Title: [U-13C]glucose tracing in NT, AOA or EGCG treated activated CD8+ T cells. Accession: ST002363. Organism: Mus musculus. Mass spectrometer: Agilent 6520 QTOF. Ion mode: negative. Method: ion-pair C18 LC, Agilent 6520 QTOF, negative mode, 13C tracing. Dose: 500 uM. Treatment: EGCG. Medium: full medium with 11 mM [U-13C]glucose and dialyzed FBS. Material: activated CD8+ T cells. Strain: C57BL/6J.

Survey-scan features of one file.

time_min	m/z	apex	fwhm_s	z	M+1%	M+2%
4.09	209.005	1.3e3	10	-	-	-
4.09	269.000	1.2e3	7	-	-	-
4.11	373.006	1.2e3	7	-	-	-
4.11	159.009	1.2e3	10	-	-	-
4.12	241.008	1.4e3	2	-	-	-
4.12	244.995	1.4e3	16	-	-	-
4.12	337.011	1.1e3	6	-	-	-
4.13	355.034	1.6e3	1	-	-	-
4.13	179.029	3.7e3	2	-	-	-
4.13	182.988	1.5e3	1	-	-	-
4.13	111.009	1.4e3	3	-	-	-
4.13	85.029	1.2e3	1	-	-	-
4.13	112.012	2.6e3	2	-	-	-
4.13	86.032	1.9e3	2	-	-	-
4.13	87.035	1.1e3	2	-	-	-
4.15	457.236	2.1e3	4	1	25	-
4.15	341.003	1.4e3	9	-	-	-
4.15	279.028	1.3e3	2	-	-	-
4.16	291.009	1.2e3	5	-	-	-
4.16	171.010	1.3e3	2	-	-	-
4.18	100.932	1.5e3	17	-	-	-
4.18	435.250	1.5e3	4	-	-	-
4.19	177.000	1.4e3	7	-	-	-
4.19	296.988	1.9e3	6	-	-	-
4.19	259.002	1.5e3	10	-	-	-
4.20	175.025	4.0e3	3	-	-	-
4.20	130.992	1.3e3	10	-	-	-
4.20	273.011	1.2e3	5	-	-	-
4.20	144.994	3.1e3	18	-	-	-
4.20	309.001	1.3e3	9	-	-	-
4.20	128.012	4.1e3	3	-	-	-
4.20	176.045	2.1e3	4	-	-	-
4.20	161.010	2.0e3	4	-	-	-
4.21	194.991	1.5e3	23	-	-	-
4.21	323.007	1.1e3	20	-	-	-
4.21	161.013	1.7e3	3	-	-	-
4.21	285.002	1.2e3	10	-	-	-
4.22	128.932	1.9e3	2	-	-	-
4.22	339.005	1.1e3	7	-	-	-
4.23	209.004	1.3e3	3	-	-	-
4.23	134.865	1.2e3	10	-	-	-
4.24	182.991	1.6e3	6	-	-	-
4.24	373.008	1.1e3	3	-	-	-
4.25	482.295	2.7e3	2	-	-	-
4.25	221.076	1.4e3	2	-	-	-
4.25	182.988	1.7e3	1	-	-	-
4.26	259.004	1.2e3	5	-	-	-
4.27	182.991	1.4e3	3	-	-	-
4.27	355.007	1.2e3	3	-	-	-
4.27	373.004	1.4e3	2	-	-	-
4.27	556.291	1.2e3	5	-	-	-
4.28	163.061	1.5e3	2	-	-	-
4.28	276.998	1.2e3	3	-	-	-
4.28	528.273	3.3e3	5	-	-	-
4.29	191.053	4.0e3	11	1	14	-
4.29	119.034	2.3e3	19	-	-	-
4.29	309.002	1.1e3	3	-	-	-
4.30	531.283	1.3e3	5	-	-	-
4.31	128.031	1.5e3	2	-	-	-
4.31	182.989	1.5e3	11	-	-	-
4.31	291.005	1.1e3	9	-	-	-
4.33	405.008	1.2e3	8	-	-	-
4.34	287.142	1.5e3	8	-	-	-
4.34	163.059	1.8e3	7	-	-	-
4.35	189.033	3.5e3	8	-	-	-
4.36	197.807	1.7e3	8	-	-	-
4.36	195.810	1.5e3	6	-	-	-
4.36	280.133	1.3e3	7	-	-	-
4.36	176.998	1.2e3	6	-	-	-
4.37	128.022	1.6e3	2	-	-	-
4.38	181.070	1.6e3	7	-	-	-
4.39	296.986	2.1e3	14	-	-	-
4.39	966.002	1.9e3	8	-	-	-
4.39	122.976	1.3e3	22	-	-	-
4.41	241.756	1.5e3	4	-	-	-
4.41	243.752	1.2e3	2	-	-	-
4.41	128.015	2.1e3	1	-	-	-
4.41	140.986	1.7e3	2	-	-	-
4.41	140.988	1.6e3	4	-	-	-
4.41	241.759	1.4e3	5	-	-	-
4.42	259.110	1.6e3	6	2	26	-
4.42	1033.989	1.4e3	1	-	-	-
4.43	296.989	1.4e3	2	-	-	-
4.45	498.289	1.5e3	6	-	-	-
4.45	296.686	1.9e3	4	-	-	-
4.45	552.274	1.9e3	2	1	30	-
4.45	557.298	1.9e3	2	1	54	-
4.45	224.762	1.8e3	5	-	-	-
4.45	555.286	1.8e3	2	-	-	-
4.45	556.291	1.6e3	1	-	-	-
4.46	373.606	2.2e3	4	-	-	-
4.46	375.604	3.0e3	4	-	-	-
4.46	331.655	2.8e3	2	-	-	-
4.46	294.688	2.4e3	3	-	-	-
4.46	329.656	2.3e3	3	-	-	-
4.46	80.916	1.6e3	5	-	-	-
4.46	333.651	1.4e3	4	-	-	-
4.46	285.707	2.4e3	4	-	-	-
4.46	531.284	2.3e3	2	-	-	-
4.46	222.764	2.2e3	4	-	-	-
4.46	377.602	2.2e3	4	-	-	-
4.46	287.704	2.1e3	4	-	-	-
4.46	532.291	1.3e3	2	-	-	-
4.47	999.925	1.7e3	4	1	26	96
4.47	78.918	1.5e3	4	-	-	-
4.49	305.012	1.3e3	4	-	-	-
4.50	226.993	4.1e3	4	-	-	-
4.50	228.995	1.4e3	5	-	-	-
4.51	172.997	1.3e3	1	-	-	-
4.52	464.313	1.9e3	5	1	42	-
4.53	296.986	1.7e3	6	-	-	-
4.53	172.992	2.9e3	1	-	-	-
4.54	612.330	2.2e3	5	1	36	-
4.54	436.285	2.1e3	2	-	-	-
4.54	144.993	1.7e3	9	-	-	-
4.54	554.338	1.2e3	2	-	-	-
4.55	614.346	2.1e3	5	1	37	-
4.56	558.328	1.9e3	5	1	43	44
4.56	590.346	1.7e3	4	1	47	-
4.56	588.330	4.4e3	4	1	36	-
4.56	508.339	1.1e3	4	1	40	-
4.57	173.053	1.2e3	5	-	-	-
4.58	506.325	1.5e3	4	-	-	-
4.58	436.282	3.3e3	4	1	31	-
4.58	556.320	1.9e3	5	-	-	-
4.58	439.293	1.3e3	4	1	29	-
4.59	554.349	2.1e3	3	-	-	-
4.59	503.286	1.2e3	4	-	-	-
4.59	189.078	2.7e3	6	-	-	-
4.59	187.071	1.5e3	7	-	-	-
4.60	175.061	1.7e3	4	-	-	-
4.60	564.329	2.0e3	4	1	39	-
4.61	552.358	1.7e3	4	-	-	-
4.61	296.987	1.4e3	5	-	-	-
4.61	553.373	1.4e3	4	-	-	-
4.61	555.378	1.4e3	4	-	-	-
4.61	530.302	3.8e3	4	1	40	43
4.61	533.309	1.1e3	5	-	-	-
4.62	163.058	2.2e3	9	-	-	-
4.63	144.997	1.3e3	2	-	-	-
4.63	524.284	1.2e3	2	1	33	-
4.63	538.315	3.4e3	3	1	33	-
4.63	483.318	1.2e3	5	-	-	-
4.64	500.279	2.4e3	5	1	38	-
4.64	527.310	1.3e3	2	-	-	-
4.65	526.327	1.8e3	3	-	-	-
4.65	612.328	3.2e3	2	1	37	-
4.65	464.313	1.5e3	1	1	37	-
4.65	163.022	1.5e3	2	-	-	-
4.65	614.346	2.5e3	2	-	-	-
4.66	182.992	1.2e3	3	-	-	-
4.67	966.000	4.1e3	40	-	-	-
4.67	590.343	1.9e3	2	1	53	-
4.67	558.328	1.7e3	2	-	-	-
4.67	478.293	3.1e3	3	1	32	-
4.67	512.299	1.5e3	3	-	-	-
4.68	556.319	1.9e3	2	-	-	-
4.68	506.323	1.1e3	2	1	39	-
4.68	163.023	1.9e3	7	-	-	-
4.69	554.348	2.1e3	2	-	-	-
4.69	439.293	1.3e3	1	-	-	-
4.69	436.282	3.2e3	2	1	23	-
4.69	220.092	1.3e3	5	-	-	-
4.70	564.330	2.2e3	2	-	-	-
4.71	530.300	4.1e3	2	1	33	35
4.71	452.277	3.5e3	3	1	26	-
4.71	455.287	2.5e3	3	1	26	-
4.71	553.369	1.5e3	2	-	-	-
4.71	555.376	1.5e3	1	-	-	-
4.71	552.358	1.4e3	3	-	-	-
4.72	144.994	1.7e3	9	-	-	-
4.72	150.047	1.4e3	6	-	-	-
4.73	538.313	3.4e3	2	1	36	-
4.73	296.985	1.3e3	2	-	-	-
4.74	526.322	2.1e3	1	-	-	-
4.74	226.984	2.0e3	9	-	-	-
4.75	500.278	2.3e3	2	-	-	-
4.76	483.316	1.2e3	2	-	-	-
4.76	96.967	1.1e3	13	-	-	-
4.76	481.307	2.4e3	3	1	29	-
4.77	478.292	3.3e3	2	1	31	-
4.77	144.993	1.6e3	16	-	-	-
4.77	296.989	1.3e3	3	-	-	-
4.78	512.299	1.8e3	2	1	29	-
4.78	163.020	1.3e3	7	-	-	-
4.80	452.279	3.3e3	2	1	31	-
4.80	455.287	2.4e3	2	1	23	-
4.86	175.014	1.6e3	2	-	-	-
4.87	115.020	1.4e3	3	-	-	-
4.88	226.987	1.3e3	3	-	-	-
4.90	226.984	1.2e3	2	-	-	-
4.91	170.996	1.2e3	4	-	-	-
4.92	423.006	1.1e3	11	-	-	-
4.93	112.012	1.9e3	28	-	-	-
4.93	425.014	1.3e3	12	-	-	-
4.94	115.021	1.1e3	5	-	-	-
4.95	175.031	2.4e3	2	-	-	-
4.95	323.067	1.2e3	6	-	-	-
4.99	167.055	1.1e3	5	-	-	-
4.99	522.284	1.1e3	3	-	-	-
